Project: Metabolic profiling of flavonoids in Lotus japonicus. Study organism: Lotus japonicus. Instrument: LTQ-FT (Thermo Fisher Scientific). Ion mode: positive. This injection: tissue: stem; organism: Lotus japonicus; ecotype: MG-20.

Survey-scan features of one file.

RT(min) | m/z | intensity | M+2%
32.79 | 565.103 | 1.0e4 | -
32.79 | 1145.170 | 9.1e3 | -
32.81 | 452.083 | 9.8e3 | -
32.83 | 857.270 | 2.2e4 | -
32.83 | 232.552 | 1.0e4 | -
32.84 | 536.227 | 1.8e4 | -
32.84 | 558.095 | 1.8e4 | -
32.84 | 1059.360 | 8.5e3 | -
32.86 | 473.069 | 2.5e4 | -
32.86 | 225.544 | 2.4e4 | -
32.86 | 923.148 | 2.3e4 | -
32.86 | 871.168 | 1.9e4 | -
32.86 | 1131.153 | 1.4e4 | 24
32.86 | 225.542 | 1.3e4 | -
32.86 | 783.134 | 1.2e4 | -
32.86 | 304.053 | 1.1e4 | -
32.87 | 319.045 | 3.1e4 | -
32.89 | 225.545 | 1.8e4 | -
32.89 | 1124.490 | 8.7e3 | -
32.91 | 1315.217 | 2.4e4 | -
32.91 | 654.115 | 1.4e4 | -
32.91 | 1139.148 | 1.1e4 | -
32.91 | 209.388 | 1.0e4 | -
32.91 | 1077.235 | 9.1e3 | -
32.92 | 1270.330 | 2.3e4 | 25
32.94 | 871.670 | 1.6e4 | -
32.94 | 353.568 | 8.5e3 | -
32.96 | 314.077 | 2.4e4 | -
32.96 | 630.163 | 2.3e4 | -
32.96 | 959.203 | 2.1e4 | -
32.96 | 324.569 | 1.8e4 | -
32.96 | 1316.220 | 1.7e4 | 71
32.96 | 665.111 | 1.6e4 | -
32.96 | 674.130 | 1.3e4 | 58
32.96 | 1123.488 | 1.1e4 | -
32.96 | 672.132 | 1.0e4 | -
32.96 | 324.566 | 8.5e3 | -
32.97 | 1235.427 | 2.2e4 | 24
32.97 | 914.256 | 1.9e4 | -
32.97 | 637.644 | 1.1e4 | -
32.97 | 689.069 | 9.2e3 | -
32.97 | 671.120 | 9.1e3 | -
32.99 | 646.129 | 3.2e4 | -
32.99 | 1291.252 | 1.8e4 | -
33.04 | 1281.333 | 1.1e4 | -
33.05 | 666.232 | 3.2e4 | -
33.05 | 249.206 | 1.7e4 | -
33.05 | 1229.277 | 1.2e4 | -
33.05 | 694.783 | 9.5e3 | -
33.07 | 1243.294 | 2.8e4 | -
33.07 | 681.276 | 1.1e4 | -
33.09 | 235.180 | 2.6e4 | -
33.09 | 603.132 | 1.9e4 | -
33.09 | 467.116 | 1.7e4 | -
33.09 | 475.145 | 1.5e4 | -
33.09 | 462.161 | 1.4e4 | -
33.09 | 697.197 | 1.4e4 | -
33.09 | 694.984 | 8.8e3 | -
33.12 | 376.038 | 3.5e4 | -
33.12 | 378.035 | 3.4e4 | -
33.12 | 290.573 | 1.7e4 | -
33.12 | 621.181 | 1.3e4 | -
33.12 | 340.125 | 8.7e3 | -
33.12 | 540.947 | 8.7e3 | -
33.13 | 449.108 | 3.2e4 | -
33.13 | 818.982 | 2.6e4 | 34
33.13 | 727.208 | 1.9e4 | -
33.13 | 1203.438 | 1.7e4 | -
33.13 | 622.125 | 1.3e4 | -
33.13 | 1207.352 | 1.2e4 | -
33.13 | 308.574 | 1.2e4 | -
33.13 | 1061.274 | 1.2e4 | -
33.13 | 607.131 | 1.0e4 | -
33.13 | 605.642 | 9.0e3 | -
33.13 | 1229.226 | 8.4e3 | -
33.13 | 1209.801 | 8.3e3 | -
33.15 | 298.082 | 3.8e4 | -
33.15 | 290.575 | 3.6e4 | -
33.15 | 1175.308 | 2.7e4 | 32
33.15 | 812.990 | 2.4e4 | -
33.15 | 605.654 | 2.1e4 | -
33.15 | 433.106 | 1.8e4 | -
33.15 | 757.218 | 1.7e4 | -
33.15 | 904.210 | 1.6e4 | -
33.15 | 633.121 | 1.6e4 | -
33.15 | 1227.279 | 1.3e4 | -
33.15 | 287.055 | 9.0e3 | -
33.17 | 626.122 | 1.0e4 | -
33.17 | 1202.292 | 8.4e3 | -
33.17 | 298.585 | 8.3e3 | -
33.18 | 1243.242 | 3.4e4 | 28
33.18 | 1189.323 | 2.8e4 | -
33.18 | 911.720 | 2.5e4 | -
33.18 | 605.644 | 1.0e4 | -
33.20 | 1251.236 | 2.8e4 | 65
33.20 | 308.001 | 2.2e4 | -
33.20 | 904.712 | 1.5e4 | -
33.20 | 1255.234 | 1.4e4 | -
33.20 | 606.156 | 1.3e4 | -
33.20 | 1208.296 | 1.2e4 | -
33.20 | 297.589 | 9.9e3 | -
33.21 | 614.139 | 3.5e4 | -
33.21 | 1206.350 | 2.1e4 | -
33.21 | 1212.257 | 2.0e4 | -
33.21 | 308.574 | 1.2e4 | -
33.21 | 1204.441 | 1.1e4 | -
33.21 | 622.627 | 1.0e4 | -
33.21 | 1107.995 | 8.3e3 | -
33.23 | 911.218 | 3.0e4 | -
33.23 | 512.343 | 2.7e4 | -
33.25 | 322.130 | 1.3e4 | -
33.25 | 1001.349 | 1.1e4 | -
33.26 | 271.188 | 2.7e4 | -
33.26 | 249.206 | 2.0e4 | -
33.28 | 235.180 | 2.4e4 | -
33.30 | 642.239 | 2.3e4 | 97
33.30 | 607.202 | 1.4e4 | -
33.31 | 536.227 | 2.7e4 | -
33.31 | 647.194 | 1.4e4 | -
33.31 | 681.293 | 1.3e4 | -
33.33 | 676.338 | 1.1e4 | -
33.36 | 304.641 | 9.9e3 | -
33.36 | 810.893 | 9.0e3 | -
33.36 | 540.947 | 8.7e3 | -
33.36 | 405.208 | 8.7e3 | -
33.38 | 378.035 | 3.5e4 | -
33.38 | 235.180 | 2.2e4 | -
33.41 | 786.281 | 2.6e4 | -
33.41 | 550.243 | 1.5e4 | -
33.41 | 791.236 | 1.3e4 | -
33.41 | 584.281 | 9.6e3 | -
33.43 | 287.069 | 1.5e4 | -
33.43 | 589.191 | 1.3e4 | -
33.43 | 480.168 | 1.3e4 | -
33.43 | 561.839 | 1.2e4 | -
33.44 | 249.206 | 1.8e4 | -
33.46 | 709.233 | 1.4e4 | -
33.46 | 252.086 | 8.6e3 | -
33.51 | 308.000 | 1.9e4 | -
33.51 | 1086.328 | 1.4e4 | -
33.51 | 540.612 | 1.1e4 | -
33.54 | 649.137 | 9.5e3 | -
33.56 | 271.188 | 2.6e4 | -
33.56 | 235.180 | 2.5e4 | -
33.58 | 487.075 | 9.4e3 | -
33.63 | 484.076 | 2.5e4 | -
33.63 | 756.321 | 1.3e4 | -
33.63 | 492.063 | 1.1e4 | -
33.64 | 949.675 | 1.0e4 | -
33.64 | 929.198 | 1.0e4 | -
33.64 | 967.155 | 9.3e3 | -
33.64 | 243.542 | 8.5e3 | -
33.66 | 948.171 | 3.4e4 | -
33.66 | 233.053 | 1.8e4 | -
33.66 | 475.584 | 1.0e4 | -
33.66 | 1180.218 | 8.8e3 | -
33.67 | 475.590 | 2.3e4 | -
33.67 | 1073.375 | 2.3e4 | 31
33.67 | 1447.209 | 1.2e4 | -
33.69 | 716.625 | 3.0e4 | -
33.69 | 995.107 | 1.8e4 | -
33.69 | 487.076 | 1.7e4 | 18
33.69 | 547.215 | 1.5e4 | -
33.69 | 989.328 | 8.7e3 | -
33.71 | 542.259 | 1.8e4 | -
33.72 | 804.158 | 1.2e4 | -
33.74 | 1127.247 | 3.2e4 | 18
33.74 | 1159.185 | 1.4e4 | -
33.74 | 1167.180 | 1.0e4 | -
33.74 | 233.054 | 9.3e3 | -
33.74 | 815.075 | 8.7e3 | -
33.76 | 320.586 | 2.7e4 | -
33.76 | 317.066 | 2.1e4 | -
33.76 | 320.583 | 1.3e4 | -
33.76 | 869.270 | 1.2e4 | -
33.76 | 855.254 | 1.2e4 | -
33.76 | 1263.196 | 1.2e4 | -
33.77 | 249.206 | 1.4e4 | -
33.77 | 1303.316 | 1.2e4 | -
33.77 | 572.110 | 1.1e4 | -
33.84 | 540.244 | 1.1e4 | -
33.85 | 770.337 | 9.0e3 | -
33.87 | 1257.310 | 2.4e4 | -
33.87 | 433.106 | 1.4e4 | -
33.87 | 1297.244 | 9.2e3 | -
33.89 | 614.139 | 3.3e4 | -
33.89 | 625.176 | 2.5e4 | -
33.89 | 1252.240 | 2.1e4 | -
33.89 | 622.126 | 1.7e4 | -
33.89 | 741.223 | 1.4e4 | -
33.89 | 550.243 | 1.2e4 | -
33.89 | 287.055 | 1.1e4 | -
33.89 | 672.133 | 1.0e4 | -
33.90 | 1212.258 | 2.4e4 | -
33.90 | 605.643 | 1.0e4 | -
33.90 | 308.572 | 8.3e3 | -
33.90 | 599.177 | 8.3e3 | -
33.92 | 235.180 | 2.9e4 | -
33.92 | 479.118 | 2.7e4 | -
33.92 | 309.998 | 2.1e4 | -
